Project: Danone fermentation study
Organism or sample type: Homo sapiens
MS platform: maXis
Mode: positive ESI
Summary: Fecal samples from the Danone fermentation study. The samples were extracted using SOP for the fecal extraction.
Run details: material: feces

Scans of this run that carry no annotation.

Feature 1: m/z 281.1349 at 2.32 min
107.045 7
130.999 7
137.091 7
142.066 8
173.010 8
178.890 7
197.015 9
199.045 8
208.882 7
224.035 7
237.047 7
239.065 9
251.068 11
261.067 7
263.124 7
270.921 7
279.120 10
281.136 100

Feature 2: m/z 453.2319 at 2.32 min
82.945 7
107.051 6
109.036 7
134.973 7
149.056 14
153.056 9
181.048 6
190.060 6
197.010 6
272.102 6
292.094 11
304.095 6
337.877 7
354.403 7
425.121 6
435.214 38
436.170 7
453.230 100

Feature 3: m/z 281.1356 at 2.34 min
95.049 11
107.050 11
110.076 13
124.080 11
125.092 15
148.122 11
156.009 12
169.034 11
178.956 14
181.085 24
210.090 11
229.091 16
251.092 13
258.921 18
259.072 11
267.051 13
279.132 13
281.136 100

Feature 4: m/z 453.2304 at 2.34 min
85.066 6
86.098 5
146.988 5
185.053 6
197.002 6
243.105 7
245.881 6
267.121 6
275.921 5
281.143 6
297.089 6
303.071 7
319.063 6
321.168 6
354.032 6
435.215 26
451.210 10
453.231 100

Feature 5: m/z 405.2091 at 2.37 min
105.036 23
132.088 11
163.075 33
170.076 11
181.054 16
184.078 10
193.124 8
197.008 16
205.036 11
223.069 8
249.115 9
266.145 10
300.003 15
328.104 9
336.107 12
347.169 59
348.185 9
405.209 100

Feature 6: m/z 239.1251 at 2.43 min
95.048 5
106.035 6
117.091 4
125.062 3
147.118 4
163.076 29
165.064 4
175.107 4
178.064 5
180.039 4
198.028 4
199.006 5
208.069 5
210.927 4
217.128 4
222.929 4
223.137 4
239.127 100

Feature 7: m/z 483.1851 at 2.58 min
103.040 9
145.048 8
175.948 10
190.074 8
204.079 8
205.083 27
207.102 22
215.023 13
247.088 8
249.110 10
251.071 8
267.160 10
283.162 8
303.119 18
304.133 15
321.204 9
339.136 13
481.263 100

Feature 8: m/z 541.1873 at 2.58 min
181.050 6
225.115 6
246.077 5
283.128 5
285.018 6
325.115 7
337.107 20
345.024 6
355.096 6
395.473 8
451.155 5
460.657 5
498.501 6
507.504 17
510.005 6
523.271 14
524.305 9
541.188 100

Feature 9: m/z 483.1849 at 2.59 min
106.051 8
145.048 16
189.087 10
205.047 7
205.087 14
207.097 16
239.219 7
277.105 7
285.121 10
288.119 7
303.129 12
307.014 7
322.140 8
366.158 10
424.175 7
450.151 7
465.181 7
481.262 100

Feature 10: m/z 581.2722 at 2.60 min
181.047 9
209.120 5
249.046 5
265.145 5
267.156 33
268.164 7
270.092 5
273.095 4
328.068 4
337.105 100
337.160 4
338.112 15
339.146 5
365.142 4
397.157 4
411.070 4
417.156 13
442.941 6

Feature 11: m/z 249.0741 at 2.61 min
105.034 9
110.070 8
147.041 6
178.048 6
178.990 5
184.060 8
187.078 5
189.091 8
197.013 8
215.028 5
217.037 7
217.077 5
221.083 5
223.094 8
225.059 6
231.147 6
236.106 7
249.075 100

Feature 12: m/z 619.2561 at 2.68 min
155.935 10
181.051 18
247.076 8
311.142 21
316.086 7
337.099 34
338.110 7
349.112 14
363.215 7
365.145 17
392.898 7
405.119 7
461.563 10
473.202 15
478.131 8
503.139 9
529.105 8
619.263 100

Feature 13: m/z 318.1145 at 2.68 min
81.072 11
105.033 20
147.065 13
149.059 100
150.063 84
158.999 10
161.093 10
237.076 10
245.080 11
267.162 10
279.084 10
285.104 12
286.071 13
287.123 10
297.300 10
299.149 11
316.178 13
318.112 11

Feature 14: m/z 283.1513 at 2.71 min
80.024 8
105.040 7
106.037 6
121.100 6
123.042 50
123.080 6
163.117 7
181.050 12
195.103 12
209.072 7
228.792 6
237.026 8
251.130 11
258.788 7
264.122 6
265.144 8
270.060 10
283.152 100

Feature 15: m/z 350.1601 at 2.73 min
158.061 5
164.104 10
169.050 19
182.117 18
186.058 7
218.083 6
240.099 5
242.084 4
257.103 7
258.112 5
268.099 9
272.128 12
286.110 25
300.121 15
303.109 5
318.133 100
319.137 19
350.161 16

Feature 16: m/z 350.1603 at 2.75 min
164.106 5
169.051 16
177.052 6
182.118 30
183.118 5
186.056 6
200.071 6
212.108 5
240.102 10
258.110 7
268.096 11
272.132 6
286.105 11
300.124 19
303.109 5
318.133 100
319.137 19
350.162 14

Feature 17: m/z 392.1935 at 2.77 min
76.031 6
84.091 6
147.053 7
164.933 8
196.121 6
216.107 7
231.057 6
232.094 7
237.298 6
255.057 7
257.114 7
260.093 6
260.149 100
261.154 21
301.134 10
338.906 7
372.118 12
392.198 55

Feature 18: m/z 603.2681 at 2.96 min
181.049 5
209.051 5
227.059 12
245.071 40
263.080 45
264.085 5
415.165 100
416.165 24
417.166 6
433.167 9

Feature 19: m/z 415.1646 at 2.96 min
123.084 6
137.058 8
149.059 11
150.062 6
153.026 5
171.029 6
190.050 9
205.088 6
227.054 11
245.068 60
246.076 13
256.117 6
263.080 98
264.079 13
281.090 10
283.143 6
413.286 6
415.165 100

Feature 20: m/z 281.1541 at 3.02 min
98.981 16
107.049 100
108.055 17
121.064 12
133.065 62
147.082 26
148.086 9
158.996 13
161.094 11
177.007 22
185.045 18
187.113 28
195.018 8
207.034 16
259.086 10
268.097 99
269.102 8
281.156 74

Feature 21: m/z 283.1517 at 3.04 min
83.082 8
103.006 6
116.080 7
121.025 6
127.113 8
129.088 7
133.066 6
143.087 7
145.061 8
177.959 7
187.089 7
215.018 11
223.086 6
251.130 8
261.056 7
272.101 9
273.044 8
283.155 100

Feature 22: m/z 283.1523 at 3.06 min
84.961 7
99.047 7
111.118 10
123.042 8
135.113 10
150.980 9
165.067 10
167.145 8
169.083 9
195.099 11
196.102 7
233.080 8
259.044 8
265.199 15
272.209 8
275.117 9
281.113 7
283.151 100

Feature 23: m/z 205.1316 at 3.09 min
83.062 2
124.087 4
130.999 3
139.035 3
148.070 3
165.114 14
171.053 2
172.082 5
175.055 4
176.088 3
178.121 21
179.127 7
181.049 3
181.077 3
183.001 6
195.035 3
202.073 3
205.129 100

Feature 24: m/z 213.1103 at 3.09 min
98.985 5
105.034 14
106.035 10
116.029 7
143.993 6
149.058 7
150.064 14
150.973 4
170.061 5
181.088 5
189.010 5
195.107 5
196.098 4
201.102 7
202.073 5
207.146 5
207.981 5
213.110 100

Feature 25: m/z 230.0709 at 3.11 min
77.039 2
105.034 48
106.038 7
149.060 12
150.063 8
160.992 4
163.027 10
179.002 15
181.039 5
197.013 23
198.014 3
207.055 4
212.103 3
215.023 27
216.025 2
225.063 7
230.071 100

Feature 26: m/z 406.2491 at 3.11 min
80.054 22
87.041 13
89.060 100
102.067 24
111.073 10
124.079 25
133.085 100
146.093 15
149.060 12
155.101 46
177.114 46
199.127 11
221.141 14
230.068 14
233.081 27
237.006 10
243.150 16
304.086 13

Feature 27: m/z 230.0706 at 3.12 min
105.034 57
106.037 10
149.060 16
150.063 13
160.993 6
163.027 5
179.003 13
181.039 6
197.013 25
207.055 6
212.099 3
215.023 32
216.029 3
225.063 8
230.071 100

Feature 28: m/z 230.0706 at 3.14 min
77.039 3
95.048 2
105.034 51
106.037 4
145.019 2
149.060 12
150.064 9
160.991 6
163.029 7
179.002 10
181.040 6
197.012 20
207.054 5
212.101 3
215.023 29
216.027 3
225.066 7
230.071 100

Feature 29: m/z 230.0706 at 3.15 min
95.048 5
105.033 47
106.037 6
111.981 2
149.059 13
150.062 10
160.992 6
163.031 8
179.001 8
181.039 7
197.012 12
207.052 10
208.066 3
215.024 34
216.020 2
225.064 8
230.070 100

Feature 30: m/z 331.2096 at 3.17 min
105.033 6
149.061 75
150.061 5
179.089 3
215.026 4
230.071 10
247.080 6
303.930 3
329.193 8
331.211 100

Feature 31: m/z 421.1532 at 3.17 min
105.033 30
149.061 100
150.058 8
195.068 7
197.008 5
211.063 17
211.095 50
212.108 6
215.022 6
219.088 6
229.074 38
233.001 5
247.086 48
248.090 13
268.089 5
314.105 5
419.212 6
421.150 80

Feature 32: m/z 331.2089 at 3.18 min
105.035 4
149.060 79
150.065 4
230.073 6
329.194 8
331.210 100

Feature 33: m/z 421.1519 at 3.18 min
105.033 19
149.060 92
150.067 9
161.062 7
185.050 7
197.017 10
199.061 8
211.064 18
211.098 52
215.022 9
217.076 11
229.075 26
233.079 9
234.074 8
247.086 63
267.069 7
285.072 7
421.157 100

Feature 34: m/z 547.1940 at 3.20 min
233.079 17
337.104 100
338.107 20

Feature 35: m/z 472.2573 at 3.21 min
89.056 5
177.110 6
188.102 5
210.108 7
232.133 14
233.079 22
251.170 6
254.142 7
261.110 15
262.121 5
263.122 7
265.146 6
461.269 15
461.772 9
469.249 11
469.745 12
470.252 7
472.259 100

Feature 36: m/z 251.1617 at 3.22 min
84.956 2
99.079 2
105.069 2
131.031 2
137.014 2
140.914 3
157.094 3
169.108 2
171.047 2
180.089 2
191.105 2
215.107 2
220.015 3
223.956 2
226.131 3
231.070 2
238.077 3
251.161 100

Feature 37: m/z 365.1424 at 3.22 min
95.043 45
110.978 39
145.101 43
149.056 39
167.017 43
197.029 61
215.024 52
230.073 60
239.917 51
241.105 64
251.127 100
262.106 52
265.144 40
309.170 85
321.214 52
335.116 42
340.038 42
363.216 72

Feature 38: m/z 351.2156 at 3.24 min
121.094 8
139.060 6
140.059 6
178.100 5
181.037 6
193.051 6
230.076 7
235.090 11
236.109 6
247.083 8
261.007 7
270.066 6
272.100 7
293.164 6
349.123 6
349.162 11
349.196 25
351.216 100

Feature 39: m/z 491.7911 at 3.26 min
89.058 53
133.087 100
144.081 45
163.027 33
177.111 54
187.026 32
188.104 39
212.816 31
215.018 28
221.144 32
222.145 28
232.131 29
233.081 45
267.164 29
320.189 35
483.246 30
483.283 37
484.280 30

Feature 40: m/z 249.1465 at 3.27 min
95.050 4
123.049 4
139.074 2
144.035 3
149.989 3
183.092 4
186.010 3
201.148 2
202.999 2
203.142 3
209.027 3
211.127 4
217.026 3
220.091 3
227.116 3
230.055 3
247.117 3
249.147 100

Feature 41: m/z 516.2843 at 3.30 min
109.101 5
127.038 7
133.086 9
135.118 10
145.049 6
151.150 5
188.105 7
193.158 14
211.170 100
212.174 8
305.137 4
505.290 9
513.234 5
513.280 9
513.779 8
514.332 5
516.285 98

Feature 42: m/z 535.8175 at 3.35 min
133.086 30
144.078 37
146.105 27
166.087 26
233.079 100
243.058 27
284.005 21
288.095 22
290.098 24
293.222 23
335.027 29
337.101 48
338.102 30
387.045 23
524.839 31
527.312 43
527.828 27
533.284 22

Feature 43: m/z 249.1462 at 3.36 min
81.032 6
105.025 8
123.045 7
129.055 15
146.115 8
151.070 6
178.999 7
180.069 7
187.103 7
197.010 12
211.966 6
215.128 6
224.084 9
233.031 6
234.068 8
239.040 8
247.135 7
249.145 100

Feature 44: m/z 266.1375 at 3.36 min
112.036 9
143.083 9
162.099 9
182.879 8
185.127 9
186.091 12
187.070 8
195.107 12
203.064 10
207.098 8
213.976 9
214.084 9
241.965 11
247.177 8
248.110 10
256.056 8
261.098 11
266.136 100

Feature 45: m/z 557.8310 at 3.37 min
89.060 51
133.085 64
174.088 22
177.115 49
199.127 29
205.949 27
209.079 25
210.114 47
221.145 27
232.137 44
232.163 23
251.176 22
254.143 26
337.106 28
549.326 78
549.780 31
555.194 30
557.824 100

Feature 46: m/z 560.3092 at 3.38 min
87.043 4
89.062 7
102.067 4
133.093 4
177.110 4
337.107 11
349.205 3
447.199 3
462.102 4
549.317 10
549.820 8
550.319 3
557.296 7
557.793 4
557.838 8
558.279 3
558.338 6
560.311 100

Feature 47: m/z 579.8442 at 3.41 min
89.059 61
133.085 77
177.113 28
232.135 47
243.156 28
254.143 30
265.153 28
267.158 68
337.109 100
339.115 37
342.216 25
366.141 41
505.786 33
543.994 25
563.355 35
568.857 28
571.332 56
571.826 64

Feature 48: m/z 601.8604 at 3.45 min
89.058 42
133.086 100
160.992 25
166.089 43
177.113 29
197.023 40
227.968 24
233.084 32
289.101 56
337.105 47
365.136 26
378.138 25
407.047 31
549.324 25
590.881 29
593.340 80
593.855 30
601.867 58

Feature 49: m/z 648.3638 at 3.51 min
133.087 4
337.104 100
338.108 11
645.895 6
646.395 7
648.361 23

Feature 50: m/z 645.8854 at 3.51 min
89.060 19
145.019 12
149.062 27
185.094 14
221.141 17
254.139 12
300.104 14
304.134 16
333.168 16
333.211 13
336.128 13
337.105 100
433.938 14
451.049 14
491.163 14
637.371 16
643.326 15
645.892 24

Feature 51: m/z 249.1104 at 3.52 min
85.064 4
99.085 3
107.085 3
131.085 3
182.054 3
184.071 3
197.012 6
204.054 3
205.016 2
209.040 2
215.024 5
247.081 3
249.110 100

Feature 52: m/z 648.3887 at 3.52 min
89.060 6
133.087 13
177.115 6
221.142 7
337.105 100
338.107 21

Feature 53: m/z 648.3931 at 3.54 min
89.059 6
133.085 12
177.109 4
337.104 100
338.105 15
339.109 6

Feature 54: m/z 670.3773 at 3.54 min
89.068 10
140.084 10
157.100 10
163.077 19
185.046 7
299.132 11
327.044 8
385.198 9
405.700 9
414.263 7
511.204 10
515.137 7
543.982 9
546.613 9
667.358 8
667.887 26
668.403 16
670.374 100

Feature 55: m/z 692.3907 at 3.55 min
133.085 11
165.080 7
189.084 7
275.167 7
276.154 7
335.185 9
337.115 8
349.190 8
365.140 7
373.995 7
375.135 7
413.254 7
420.243 9
425.225 7
492.143 7
689.915 39
690.423 17
692.391 100

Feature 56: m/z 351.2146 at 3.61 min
149.097 3
151.072 3
173.115 2
176.078 3
229.935 2
247.090 4
253.741 2
255.139 2
273.119 3
275.118 2
291.347 2
315.085 2
316.961 3
327.051 3
349.101 2
349.166 14
349.204 10
351.213 100

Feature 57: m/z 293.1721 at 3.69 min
95.046 11
106.041 11
125.060 17
134.113 11
183.082 13
197.015 18
203.041 14
207.147 10
209.117 26
229.027 12
238.934 13
239.103 15
267.057 14
275.214 15
277.181 20
291.144 10
291.198 10
293.174 100

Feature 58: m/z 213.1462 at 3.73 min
99.044 6
99.987 5
105.035 12
106.037 24
131.099 6
136.126 10
141.094 5
143.077 10
149.058 10
150.062 20
160.078 7
181.066 7
183.079 7
189.046 5
196.921 6
202.104 7
210.099 7
213.146 100

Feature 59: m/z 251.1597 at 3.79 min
105.045 6
123.097 5
124.089 3
125.096 3
135.063 3
169.040 3
177.096 4
187.058 3
197.098 4
198.057 3
233.109 4
233.142 3
234.151 3
236.090 8
239.027 4
239.076 8
244.118 7
251.162 100

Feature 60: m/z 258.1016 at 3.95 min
105.034 11
117.089 7
160.992 8
163.074 9
164.080 12
177.068 4
179.001 13
191.058 5
197.013 28
197.084 22
206.089 10
209.066 7
215.022 33
216.028 4
233.033 6
239.128 3
240.131 4
258.101 100
